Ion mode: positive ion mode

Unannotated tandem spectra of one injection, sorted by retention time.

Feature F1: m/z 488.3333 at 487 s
# mass/charge|abundance
89.0591|3
109.0861|4
117.0931|4
133.0833|5
144.0897|4
155.0899|3
163.1458|3
166.0980|3
217.1783|3
221.1428|4
233.1172|11
235.1249|4
236.1521|3
239.1757|5
243.1394|3
249.0398|3
264.1998|3
285.0214|5
323.2592|3
337.3479|3
351.2031|3
362.2225|3
402.3089|4
403.7549|4
485.3205|3
485.3899|5
486.3631|3
488.3326|100

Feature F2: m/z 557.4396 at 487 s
# mass/charge|abundance
97.0932|2
99.0791|1
134.0887|2
177.1150|1
191.1794|2
199.1280|2
208.1099|2
211.1272|2
243.1563|2
244.1759|2
257.2243|1
260.1278|2
281.1715|2
309.2873|2
394.3653|2
427.3470|2
480.3688|1
481.2587|2
542.2593|2
543.3330|2
550.6815|2
554.3723|43
554.5585|2
554.8696|27
555.3715|20
555.4209|6
555.8915|2
557.4382|100

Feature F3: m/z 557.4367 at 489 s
# mass/charge|abundance
127.0749|1
135.0809|1
157.0979|1
187.1500|1
236.1693|1
247.1595|1
309.2466|2
315.2667|2
323.2542|2
366.3705|1
393.3504|1
409.4287|1
435.3434|2
440.4936|1
467.3713|1
479.3584|2
493.7844|2
496.7343|1
503.3677|2
504.1900|2
541.4127|1
554.3723|13
554.8817|9
555.3715|6
555.4200|5
555.4665|2
555.8649|4
557.4387|100

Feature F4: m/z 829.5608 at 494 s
# mass/charge|abundance
89.0577|4
99.0802|4
161.1268|3
199.1380|3
201.1106|3
309.2892|6
311.3211|5
331.2288|4
527.3883|5
641.4207|5
666.3884|4
684.3391|3
761.1423|4
770.9522|3
775.1711|4
810.5588|4
825.5320|8
826.0183|10
826.5027|8
826.5399|8
826.5780|7
826.7852|3
827.0086|6
827.2109|4
827.5437|19
827.6135|5
828.0365|7
829.5639|100

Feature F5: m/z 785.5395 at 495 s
# mass/charge|abundance
97.1027|3
165.0819|2
177.1108|3
213.1567|3
215.0620|2
215.1524|3
293.2120|3
307.2651|2
309.2807|10
311.2955|4
349.2754|2
485.2854|4
682.8687|2
702.4561|5
704.4473|2
781.5230|6
781.5744|2
781.8049|3
782.0005|5
782.4801|9
782.5622|5
782.8188|3
782.9780|4
783.4818|9
783.5714|4
783.8168|3
783.9742|3
785.5399|100

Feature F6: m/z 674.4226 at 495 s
# mass/charge|abundance
87.0466|11
120.0873|9
125.0981|9
166.0836|7
177.1133|9
227.1993|30
228.1966|9
283.2639|12
285.1756|8
309.2801|15
310.2820|8
311.2944|9
377.2314|10
408.3589|8
409.3390|8
519.2813|8
585.4681|8
594.3742|11
658.4631|10
671.4785|39
671.8997|9
671.9430|30
672.1010|8
672.3237|8
672.4300|25
672.5070|24
672.7134|9
674.4257|100

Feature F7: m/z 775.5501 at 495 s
# mass/charge|abundance
117.0938|30
133.0860|32
159.1038|17
175.1314|34
185.1128|16
186.1275|28
199.1320|18
244.1648|16
273.1833|48
302.2063|27
309.2795|41
337.2267|19
517.2810|30
542.8792|18
574.3076|16
594.3967|19
615.8704|16
758.5032|19
771.5146|64
771.9752|29
772.5021|76
772.6172|48
772.9321|26
773.0114|41
773.5036|79
773.5652|58
773.6078|31
773.9858|100

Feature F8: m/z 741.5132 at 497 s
# mass/charge|abundance
127.1195|2
149.0633|3
155.0669|3
156.0755|2
177.1063|5
191.1152|2
251.2428|2
309.2829|5
310.2972|2
311.2856|3
324.2604|2
353.2413|2
412.1669|2
433.2033|2
483.3599|2
553.4069|2
625.9354|2
679.4463|3
737.4623|3
737.9885|6
738.1260|2
738.3735|2
738.4597|8
738.9652|7
739.4848|7
739.6836|2
739.9821|7
741.5132|100

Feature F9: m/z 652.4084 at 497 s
# mass/charge|abundance
155.1002|5
163.1074|4
184.0758|4
200.1552|5
205.0282|4
207.1995|4
226.1314|4
227.2008|23
228.2033|7
293.2895|5
307.2608|4
309.3126|4
311.2990|5
321.2505|7
407.3202|4
424.3683|4
473.3600|5
480.3445|4
633.4571|4
648.9129|4
648.9424|5
649.4470|11
649.8571|4
649.9347|15
650.3876|5
650.4422|4
650.4718|6
652.4086|100

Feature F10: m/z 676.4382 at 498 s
# mass/charge|abundance
85.1011|4
124.0878|4
147.0538|7
199.0900|4
199.1284|5
201.1292|5
215.1308|8
227.2034|14
228.2080|4
283.1901|5
285.0893|4
285.1343|4
309.2723|6
311.2962|13
319.1682|4
339.3298|4
399.7901|6
417.2336|9
516.2864|4
611.9321|4
643.3422|5
673.3591|6
673.4601|13
673.9890|5
674.4153|60
674.4880|19
674.9255|56
676.4376|100

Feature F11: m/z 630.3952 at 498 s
# mass/charge|abundance
89.0605|4
189.1162|7
195.1258|4
200.1959|5
215.1376|4
225.1781|4
227.2002|39
228.2037|3
245.1391|3
257.2238|5
285.2184|3
311.2912|6
452.2888|4
457.3674|4
493.2611|4
494.1194|3
572.4302|4
590.7233|4
612.9302|5
626.6262|4
626.9182|5
627.4404|8
627.4861|4
627.9254|13
628.3648|6
628.4354|12
628.7153|5
630.3931|100

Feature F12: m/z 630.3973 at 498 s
# mass/charge|abundance
95.0842|3
155.0751|2
178.9036|2
188.0928|2
190.1394|2
217.1123|2
222.1407|2
227.1961|17
233.1837|2
309.2899|2
326.3026|2
333.2412|2
391.3392|2
408.3416|2
553.3235|2
613.2405|2
626.3638|2
626.7089|2
626.8959|4
627.4271|8
627.4762|4
627.9120|7
627.9402|6
628.3513|2
628.4305|7
628.4655|7
628.8766|4
630.3962|100

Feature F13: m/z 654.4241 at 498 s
# mass/charge|abundance
110.1115|3
139.1160|5
205.1517|4
211.0885|3
227.1244|5
227.2010|14
248.1375|4
283.2598|4
309.2761|10
311.2938|5
329.2374|3
330.2386|4
340.3238|5
361.1839|4
408.3745|3
411.3675|3
419.2261|5
423.3300|4
497.3766|5
517.7853|3
523.3585|4
598.3467|3
631.9238|4
651.4465|20
651.9216|6
652.4106|68
652.9109|53
654.4243|100

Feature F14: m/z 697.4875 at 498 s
# mass/charge|abundance
133.1010|4
227.1993|7
275.1438|4
283.2744|5
291.2300|3
309.2718|7
311.2896|5
312.2948|4
323.2340|3
339.3262|5
399.0025|3
503.3360|5
588.3958|3
593.2714|3
640.4235|3
641.3986|3
666.4345|5
693.3722|3
693.4544|4
694.3941|3
694.4401|13
694.9662|4
695.0684|3
695.4365|13
695.4927|9
695.5925|4
695.9689|6
697.4878|100

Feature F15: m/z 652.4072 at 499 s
# mass/charge|abundance
85.1058|12
93.0630|9
108.0860|6
171.1323|9
184.0740|10
189.1032|7
193.1261|6
215.1279|10
227.1331|9
227.2003|98
227.2884|7
246.2330|6
260.2012|6
309.2846|6
311.2783|6
340.3355|6
417.4146|6
455.0945|6
481.3008|7
612.1601|6
648.9592|8
649.4180|23
649.4806|12
649.7156|7
649.7722|6
649.9341|13
650.4312|14
652.4097|100

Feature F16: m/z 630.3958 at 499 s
# mass/charge|abundance
82.0738|3
121.0954|3
123.1189|3
136.0898|3
199.1417|3
215.1277|4
227.1998|28
228.2045|4
296.2805|3
308.2993|4
311.2936|3
318.2145|4
381.3476|4
398.3667|3
533.0290|4
588.1019|4
609.3860|4
626.9330|3
627.4016|5
627.4781|9
627.9178|8
628.4302|6
628.4891|8
630.3947|100

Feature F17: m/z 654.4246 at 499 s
# mass/charge|abundance
125.0943|5
133.0770|3
157.0854|3
188.1395|3
189.1107|3
227.2032|21
245.0972|3
249.1660|3
281.2628|3
283.2700|3
289.1611|3
309.2768|5
381.2275|3
399.2241|5
401.2080|3
467.3772|3
631.9241|3
633.4425|4
637.4696|5
650.9160|4
651.4485|19
651.9377|8
652.0303|4
652.1235|4
652.3361|5
652.4072|81
652.9072|42
654.4277|100

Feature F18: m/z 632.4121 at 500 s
# mass/charge|abundance
95.0862|3
133.0900|2
157.1007|3
184.8941|2
227.1978|21
228.2114|3
311.2896|4
323.1953|2
323.2169|2
349.1600|3
384.2222|2
571.4728|2
628.9094|3
629.4649|14
629.7273|2
629.9166|6
630.0265|3
630.3975|76
630.4781|6
630.8977|48
632.4103|100

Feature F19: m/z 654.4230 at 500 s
# mass/charge|abundance
125.0926|7
126.0920|5
171.1294|5
175.0831|5
179.0697|4
181.1664|5
227.2027|19
228.1977|6
243.2073|6
273.0537|5
309.2772|6
399.2453|7
424.3591|5
463.3628|5
496.3334|5
587.5906|5
623.3074|6
648.3207|5
650.4860|6
650.8677|5
651.4420|26
651.5379|5
651.9387|9
652.3205|4
652.4114|80
652.5343|6
652.9080|51
654.4229|100

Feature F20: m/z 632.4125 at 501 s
# mass/charge|abundance
133.0915|2
173.0914|2
177.1089|2
183.1394|1
187.1337|2
203.1364|2
227.1778|2
227.2005|13
245.1351|2
285.1844|2
303.1573|2
311.2850|2
313.2699|2
333.3054|2
339.3285|2
341.1978|2
437.8087|2
615.5004|2
625.4139|2
627.3516|1
629.4018|4
629.4603|8
629.7114|2
629.9323|6
630.0686|1
630.3956|40
630.8990|28
632.4103|100

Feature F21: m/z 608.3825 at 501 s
# mass/charge|abundance
81.0714|4
89.0603|7
97.0715|4
123.0434|5
125.1326|5
133.0887|7
147.1213|4
189.1623|4
213.1285|4
227.1989|61
271.7080|5
283.1411|3
286.0609|3
309.2974|3
311.2927|6
423.3713|5
437.2158|4
445.1288|4
453.2804|4
509.4052|4
591.4613|6
600.1611|3
605.4512|4
605.9107|7
606.4051|6
606.4590|3
606.4792|4
608.3810|100

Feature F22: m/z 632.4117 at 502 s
# mass/charge|abundance
85.0628|3
89.0604|2
99.0427|2
197.0824|2
227.2020|16
228.2051|4
231.1197|2
271.1436|2
293.2146|2
309.2752|2
323.0692|2
353.2141|2
367.7453|2
427.3575|2
559.5094|2
571.4241|2
594.7214|2
612.4851|2
623.0726|2
629.4554|5
629.5110|4
629.8804|2
629.9354|3
630.0480|3
630.3975|59
630.8331|2
630.9028|22
632.4102|100

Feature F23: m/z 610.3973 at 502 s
# mass/charge|abundance
80.0538|2
85.0688|2
100.0838|2
177.1067|2
227.2027|28
228.2045|2
273.1867|2
300.2923|2
312.2918|2
328.2505|2
411.4078|2
415.3219|2
421.3499|2
422.3595|2
557.9866|2
607.3983|4
607.4612|3
607.4868|3
607.9036|4
608.3801|46
608.4567|8
608.5983|4
608.8871|30
610.4014|100

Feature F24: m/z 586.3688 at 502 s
# mass/charge|abundance
85.1001|3
105.0587|2
117.0925|4
125.1319|2
130.0425|3
163.1150|3
189.1123|3
191.1416|2
221.1311|2
227.1991|23
228.2055|4
229.2168|2
235.1392|3
285.2849|2
298.0374|2
309.2798|5
332.9335|2
396.7553|3
411.3595|2
413.3782|3
419.3788|2
443.3375|2
500.8032|3
557.9771|3
583.4028|12
583.8991|4
584.3904|3
586.3680|100

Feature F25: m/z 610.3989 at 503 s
# mass/charge|abundance
109.0996|1
177.1068|2
208.1181|1
227.1986|10
228.2060|1
229.1984|1
279.1831|2
411.3673|2
452.3595|1
588.8495|1
592.7913|1
593.4981|1
595.7012|1
606.8707|1
607.4038|4
607.4546|3
607.9161|3
608.3828|32
608.8824|29
610.3979|100

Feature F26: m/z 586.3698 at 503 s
# mass/charge|abundance
95.0862|6
123.0812|4
151.1066|4
166.0630|4
171.1378|5
177.1517|6
223.0924|4
227.1981|44
248.9232|5
258.2573|6
267.1650|6
277.1742|5
286.7353|5
287.1723|5
337.7439|4
339.2309|6
419.2205|4
478.7854|7
522.0189|4
525.3681|4
580.7974|4
582.8997|4
583.4191|8
583.8927|7
584.4110|6
584.4689|11
586.3664|100

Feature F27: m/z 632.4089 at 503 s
# mass/charge|abundance
117.0901|3
131.0762|3
139.1119|4
187.1458|3
190.1184|3
227.1993|28
228.2010|5
272.2062|3
302.9221|3
309.2762|7
311.2939|4
312.2963|3
321.2078|3
343.1423|3
348.2062|3
377.2186|4
478.3325|3
553.4384|4
621.4174|3
628.9089|3
629.4083|8
629.4584|11
629.9158|7
630.3970|85
630.4662|6
630.5827|3
630.9002|37
632.4124|100

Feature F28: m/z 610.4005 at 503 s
# mass/charge|abundance
81.0666|1
89.0586|1
117.0913|3
123.0790|1
175.1154|1
193.1880|1
227.2003|14
228.2089|2
289.0721|1
309.2798|2
319.2449|1
411.3700|1
423.3609|1
424.3750|1
425.3427|1
547.4244|1
607.3910|2
607.4216|4
607.9107|4
608.3823|36
608.8875|28
610.3970|100

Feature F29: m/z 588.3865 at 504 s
# mass/charge|abundance
89.0563|2
197.1995|2
199.1286|2
216.1288|2
223.1678|2
227.2004|26
251.1756|2
269.1888|2
309.3412|2
371.3353|2
408.3221|2
420.8105|2
427.3680|3
431.3733|2
507.4690|3
548.4393|2
549.2515|2
551.6296|2
558.0248|2
571.6161|2
584.7175|2
585.4230|6
585.9017|6
586.0578|2
586.1367|3
586.3704|50
586.8714|37
588.3827|100

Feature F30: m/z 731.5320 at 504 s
# mass/charge|abundance
101.0592|4
185.1501|3
239.1516|3
241.1035|3
283.1697|3
283.2617|8
307.2587|3
337.3026|3
339.3344|3
340.3298|3
401.2322|3
411.2051|3
411.2943|3
419.2326|4
437.3534|3
449.2493|4
588.3735|3
702.9649|4
708.4683|3
727.4876|3
727.5729|4
727.9860|5
728.4952|11
728.9490|4
729.4634|10
729.5320|21
729.9852|11
731.5272|100
